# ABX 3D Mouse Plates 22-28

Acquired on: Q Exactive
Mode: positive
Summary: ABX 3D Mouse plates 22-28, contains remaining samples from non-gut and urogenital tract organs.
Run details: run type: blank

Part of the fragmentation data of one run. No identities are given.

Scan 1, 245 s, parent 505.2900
81.0700;59
95.0855;44
199.0542;69
200.0621;318
265.1009;41
267.1170;79
301.1042;50
471.3044;999
472.3072;164
505.2927;300

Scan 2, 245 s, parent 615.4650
69.0703;96
81.0698;43
83.0856;39
197.0121;44
198.9911;203
213.0054;192
214.9858;999
215.0062;39
215.9865;53
229.0015;919
230.0033;84
230.9809;316
232.9963;355
247.0110;56
248.9907;135
281.1043;46
281.2469;126
283.0840;172
299.0801;160
309.2787;52
449.2588;34
529.3526;40

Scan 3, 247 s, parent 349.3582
89.0598;60
141.9631;34
274.2512;44
349.3583;999

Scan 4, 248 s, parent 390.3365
69.0451;90
390.3366;999

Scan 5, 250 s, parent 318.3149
295.0901;8
318.3151;999

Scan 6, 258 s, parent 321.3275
51.9490;17
71.0856;20
81.0700;23
299.0616;156
321.3264;999

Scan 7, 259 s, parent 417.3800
69.0451;835
70.9281;31
95.0856;30
247.0084;33
417.3861;999

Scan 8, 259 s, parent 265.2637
81.1140;12
91.1038;14
140.9904;13
265.2637;999

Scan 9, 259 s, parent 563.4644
52.9564;47
55.0550;49
57.0703;69
68.9293;66
71.0858;56
81.0697;58
121.1011;59
141.1004;52
209.1186;91
282.2808;101
326.3041;68
370.1886;66
563.4643;999

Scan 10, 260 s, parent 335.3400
69.0451;81
81.0700;31
83.0856;32
95.0862;24
96.0583;23
165.9554;21
319.2986;28
335.3423;999

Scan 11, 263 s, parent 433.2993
69.0451;34
197.0121;144
198.9909;81
213.0067;283
214.9858;423
229.0016;999
230.0018;86
230.9800;85
232.9966;111
247.0112;167
248.9921;37
267.0903;105
281.1057;82
283.0847;114
297.1001;88
393.2974;140
433.2985;249

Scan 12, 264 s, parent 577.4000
238.9675;51
240.9833;703
254.9627;999
254.9988;660
255.9625;112
255.9999;52
256.9785;493
257.0146;102
268.9788;388
270.9944;226
272.9722;101
274.9906;185
325.0766;661
326.0771;49
327.0921;63
339.0558;75
339.0921;339
341.0724;64
409.1714;490
423.1865;124
493.2662;109
495.2822;62

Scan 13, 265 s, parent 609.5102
62.9458;51
65.0100;49
73.9063;49
91.0577;63
95.0854;74
163.0769;59
194.1327;62
282.2781;125
458.0699;57
609.5062;999

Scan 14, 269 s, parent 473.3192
149.0023;53
150.0100;81
165.0908;39
199.0543;57
200.0621;651
201.0654;20
207.1014;54
214.9854;42
229.0013;99
267.0913;20
267.1171;54
268.1225;46
433.3005;94
473.3203;999

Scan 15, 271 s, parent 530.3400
68.0913;55
69.9585;48
81.0702;64
85.8718;54
129.8564;72
200.0619;446
242.0607;120
249.8545;68
256.0769;62
257.0829;390
309.1634;85
363.9231;74
445.2901;88
465.8831;79
530.3424;999

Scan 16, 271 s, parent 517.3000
69.0703;192
69.0737;24
174.9674;83
175.9751;772
192.9778;25
193.9854;184
243.0299;23
244.0375;761
517.2961;999

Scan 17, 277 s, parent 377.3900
57.0703;25
63.9830;21
69.0452;48
81.0699;25
89.9095;21
123.9349;23
131.1292;24
258.9345;28
377.3919;999

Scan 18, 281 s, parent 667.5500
57.0703;60
72.9477;41
196.7940;48
311.2943;432
667.5468;999

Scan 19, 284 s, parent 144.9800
62.9294;224
103.9555;322
121.9661;999
131.9616;30
144.9821;36

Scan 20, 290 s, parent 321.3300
51.9302;13
53.9825;11
69.0450;27
76.9896;13
102.0521;16
146.9571;17
221.1628;16
299.0616;25
321.3264;999

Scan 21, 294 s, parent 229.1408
51.0817;24
69.0451;49
203.0378;38
206.0186;70
211.1263;441
224.8513;33
229.1414;999

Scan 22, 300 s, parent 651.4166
59.0317;121
61.0110;72
69.0451;270
73.0470;507
75.0261;79
77.0419;93
87.0631;71
91.0575;781
93.0366;112
105.0727;287
118.9058;60
119.0883;81
133.1045;94
147.1202;999
161.1358;132
179.8316;65
274.2861;60
336.0525;70
366.3102;70
387.1164;63
528.7753;67
541.3729;72

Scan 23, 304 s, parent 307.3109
69.0450;71
93.0705;29
307.3104;999

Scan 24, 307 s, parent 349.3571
69.0451;16
85.1015;14
95.0854;12
189.0414;13
349.3592;999

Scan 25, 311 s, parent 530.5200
57.0704;44
71.0859;43
85.1012;31
95.0854;35
255.2328;216
269.2473;161
283.2627;999
284.2664;80

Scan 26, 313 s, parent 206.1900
58.0655;64
109.1113;63
115.9566;68
115.9638;468
116.0531;56
133.9746;63
165.0902;77
165.1138;77
206.1903;999

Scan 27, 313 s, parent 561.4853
57.0705;13
81.0700;17
81.9795;13
95.0850;17
105.0705;18
142.0874;17
286.8968;18
427.2059;15
499.1926;19
561.4844;999

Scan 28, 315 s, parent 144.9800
62.9294;252
103.9556;395
121.9661;999
131.9618;38
144.9821;34

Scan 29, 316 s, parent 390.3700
54.0525;47
69.0452;116
113.1215;52
204.2528;60
239.7681;70
265.9133;64
276.0047;64
303.2402;73
390.3755;999

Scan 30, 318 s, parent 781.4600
59.0316;137
61.0108;278
73.0471;544
75.0263;130
77.0421;283
83.0856;91
88.0128;63
91.0574;999
93.0369;144
105.0730;316
119.0891;104
129.1095;94
133.1040;271
146.0789;66
147.1201;948
217.1980;65
290.2429;63
371.8824;62
385.8457;70
414.6998;75
442.1843;62
522.9086;66

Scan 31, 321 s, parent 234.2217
63.9277;24
71.9528;27
135.1592;31
137.0220;29
145.9100;31
151.8620;173
168.0958;26
169.8727;60
187.8828;739
204.7774;28
210.8988;460
234.2218;999

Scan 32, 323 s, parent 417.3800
69.0450;999
77.3833;34
78.0652;34
121.4105;38
125.4019;39
131.4134;40
247.5282;40
417.3828;897

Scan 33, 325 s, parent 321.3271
53.9916;14
69.0451;29
83.0466;18
97.1015;21
173.9877;24
321.3262;999

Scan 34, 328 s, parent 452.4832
87.9772;140
89.0602;43
206.1119;38
438.8553;42
449.7501;48
452.4833;999

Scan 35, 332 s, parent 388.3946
57.0704;52
87.9771;154
104.0594;36
214.9590;41
379.2904;46
388.3975;999

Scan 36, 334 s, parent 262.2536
58.0656;16
139.1198;11
239.9074;12
262.2530;999

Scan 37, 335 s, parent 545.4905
84.0330;34
89.0599;79
151.0966;185
165.2023;35
269.2481;131
283.2625;54
284.2657;39
297.2779;52
388.8929;34
545.4908;999

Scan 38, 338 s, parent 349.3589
60.0907;14
140.0864;15
201.7786;14
249.8170;15
330.3894;14
349.3594;999

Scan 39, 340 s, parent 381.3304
129.0479;240
145.0427;160
363.3234;32
381.3307;999

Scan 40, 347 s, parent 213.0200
129.0480;32
145.0429;49
148.9772;270
162.9929;999
189.0084;42
191.0241;97
213.0198;438

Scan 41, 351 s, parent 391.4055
69.0452;19
90.9768;16
235.1788;25
249.1940;8
250.1786;27
264.1944;29
268.0627;8
351.1058;6
391.4062;999

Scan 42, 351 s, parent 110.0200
69.0450;106
70.0655;34
72.9373;41
77.9989;336
87.0041;999
87.0472;30
88.0043;255
93.0448;42
96.0093;32
97.0095;53

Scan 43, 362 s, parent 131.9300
62.9295;999
71.9296;76
72.9374;625
80.9315;99
87.0041;129
88.0043;939
89.0020;421
89.9399;77
90.9033;370
90.9477;218
97.0095;245
98.0072;112
99.0033;122
103.9555;114
107.9503;77
113.9637;412
115.9640;189
116.9721;53
117.9595;78
121.9661;777
122.0192;247
125.9610;52

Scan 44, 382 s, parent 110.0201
72.9373;38
77.9989;359
87.0040;999
88.0041;72
90.9476;31

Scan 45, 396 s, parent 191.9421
58.0656;146
72.9373;32
84.9598;50
111.9682;88
113.9637;49
129.9790;37
130.9664;52
135.0441;553
148.9773;88
170.9141;518
170.9736;30
188.9246;999

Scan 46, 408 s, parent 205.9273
182.9147;597
187.9168;999
196.9338;55
197.8910;71
201.9438;54
205.9271;629

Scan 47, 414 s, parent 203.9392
62.9296;76
84.9598;155
123.9645;109
178.9704;77
179.9063;107
180.8885;97
185.9286;467
197.9177;108
203.9386;999

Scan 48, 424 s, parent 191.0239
71.0650;49
84.9595;51
86.0602;76
105.9629;133
149.9976;204
154.9419;66
166.9826;59
168.0078;999
168.9186;64
172.9525;105
185.9277;358
186.9293;119

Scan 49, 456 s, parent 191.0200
69.0115;39
69.0153;46
70.9741;45
105.9630;104
149.9277;44
149.9977;222
154.9416;49
166.9815;69
168.0080;999
169.0397;55
172.9528;91
177.1608;46
178.0039;70
184.9380;52
185.9281;206
186.9300;95

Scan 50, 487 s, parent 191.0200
105.9633;102
111.9250;43
149.9978;231
154.9418;76
167.9765;48
168.0080;999
168.9245;54
178.9288;55
185.9281;258
186.9321;89

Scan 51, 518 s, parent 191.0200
105.9634;67
108.0338;54
134.1374;52
149.9975;201
166.9822;61
168.0083;999
172.9529;55
185.9277;114
186.9318;71

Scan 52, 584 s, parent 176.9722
55.9349;480
58.0657;41
72.9375;95
88.9684;266
90.9478;85
105.9350;42
107.9505;243
115.9428;42
125.0026;91
125.9609;204
128.9509;999
132.9598;43
135.9456;490
136.9316;97
146.9613;565
148.9771;54
153.9560;243
154.9416;402
158.9612;63
168.0075;53
172.9529;528
176.9707;62

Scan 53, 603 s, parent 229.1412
84.9598;117
86.9283;35
91.0542;41
109.1014;43
229.1412;999

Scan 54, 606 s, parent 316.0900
129.1087;47
148.9772;101
208.9791;52
243.9322;48
275.0640;224
293.0744;999
316.0893;94

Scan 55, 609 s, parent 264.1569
51.9192;41
79.0711;54
87.1137;58
104.0355;60
208.8828;416
226.8933;372
227.9375;59
236.8783;125
246.1854;64
254.8879;65
264.1573;999

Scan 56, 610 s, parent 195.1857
72.9374;132
90.9477;30
113.9637;999
131.9743;339
148.9771;48
154.9903;31
195.1856;442

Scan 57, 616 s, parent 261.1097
57.9354;43
84.9597;131
92.0061;28
102.0913;58
199.8935;35
228.8887;34
238.8765;52
256.8863;128
261.1096;999

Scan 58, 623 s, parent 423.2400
69.0453;114
195.0994;86
251.1234;87
410.4591;76
423.2386;999

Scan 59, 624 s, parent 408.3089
58.9979;50
69.0449;71
93.9199;78
230.2053;65
408.3083;999

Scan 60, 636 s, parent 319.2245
57.0704;45
81.0699;32
82.9262;22
87.0442;43
89.0599;24
94.9161;24
95.0855;57
109.1016;37
121.1016;29
174.2047;29
257.9201;29
319.2242;999
